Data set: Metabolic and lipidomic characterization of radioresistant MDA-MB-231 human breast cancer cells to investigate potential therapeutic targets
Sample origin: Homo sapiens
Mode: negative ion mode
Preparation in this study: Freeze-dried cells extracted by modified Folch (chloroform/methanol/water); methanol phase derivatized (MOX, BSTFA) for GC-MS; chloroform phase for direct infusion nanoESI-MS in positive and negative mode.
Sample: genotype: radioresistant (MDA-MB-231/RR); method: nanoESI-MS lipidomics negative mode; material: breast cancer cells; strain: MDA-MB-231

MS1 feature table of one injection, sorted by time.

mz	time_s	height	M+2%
888.7	114	4.8e3	-
551.1	114	3.8e3	-
1061.8	114	3.3e3	-
1036.6	114	2.7e3	-
718.6	114	5.1e3	-
626.3	114	3.3e3	-
762.3	114	3.1e3	-
775.6	115	4.0e3	-
766.6	115	3.7e3	-
1065.8	115	3.4e3	-
510.2	115	3.0e3	-
578.3	115	6.0e3	-
809.1	115	5.4e3	-
777.7	115	3.1e3	-
758.0	115	4.5e3	-
510.4	115	3.8e3	-
596.6	115	5.0e3	-
861.9	115	3.8e3	-
720.6	115	2.9e3	-
638.9	115	2.8e3	-
820.4	115	2.7e3	-
600.3	115	3.1e3	-
1070.5	115	2.8e3	-
607.8	115	5.7e3	-
580.5	115	3.9e3	-
632.1	115	3.8e3	-
1040.4	115	3.0e3	-
887.8	115	5.2e3	-
596.2	115	5.1e3	-
775.8	115	3.9e3	-
886.3	115	3.7e3	-
591.4	115	3.0e3	-
835.2	115	2.8e3	-
1034.2	115	2.7e3	-
616.7	116	3.9e3	-
1014.8	116	3.4e3	-
1088.1	116	3.0e3	-
778.6	116	2.9e3	-
561.4	116	6.5e3	-
790.0	116	5.2e3	-
819.5	116	3.8e3	-
599.8	116	3.6e3	-
579.2	116	3.3e3	-
552.4	116	3.1e3	-
749.6	116	3.6e3	-
581.8	116	3.4e3	-
634.0	116	3.3e3	-
611.3	116	6.1e3	-
784.1	116	5.1e3	-
558.3	116	4.7e3	-
722.6	116	3.7e3	-
864.7	116	3.6e3	-
1057.4	116	2.9e3	-
1064.8	116	2.9e3	-
566.8	116	3.2e3	-
811.6	116	2.8e3	-
748.6	116	5.5e3	-
538.3	116	5.0e3	-
509.6	116	3.1e3	-
578.2	116	5.2e3	-
1041.0	116	3.4e3	-
540.1	116	3.4e3	-
576.5	116	2.8e3	-
596.3	116	5.9e3	-
640.2	116	3.9e3	-
830.9	116	2.8e3	-
511.6	117	2.7e3	-
761.3	117	6.1e3	-
719.6	117	6.1e3	-
745.8	117	2.8e3	-
866.5	117	2.8e3	-
537.8	117	4.8e3	-
1057.1	117	2.7e3	-
1068.9	117	2.6e3	-
613.5	117	3.9e3	-
861.6	117	3.8e3	-
883.8	117	3.2e3	-
642.3	117	2.8e3	-
592.2	117	5.1e3	-
593.7	117	4.8e3	-
885.0	117	3.5e3	-
596.6	117	4.7e3	-
811.5	117	2.9e3	-
598.4	117	2.8e3	-
774.8	118	4.2e3	-
832.5	118	3.3e3	-
633.4	118	3.3e3	-
592.7	118	3.2e3	-
718.6	118	6.8e3	-
1063.4	118	3.3e3	-
626.5	118	3.3e3	-
758.0	118	4.8e3	-
1065.9	118	3.9e3	-
775.7	118	3.6e3	-
1042.8	118	3.0e3	-
550.4	118	3.0e3	-
790.1	118	3.2e3	-
804.6	118	3.0e3	-
863.4	118	2.7e3	-
747.8	119	6.6e3	-
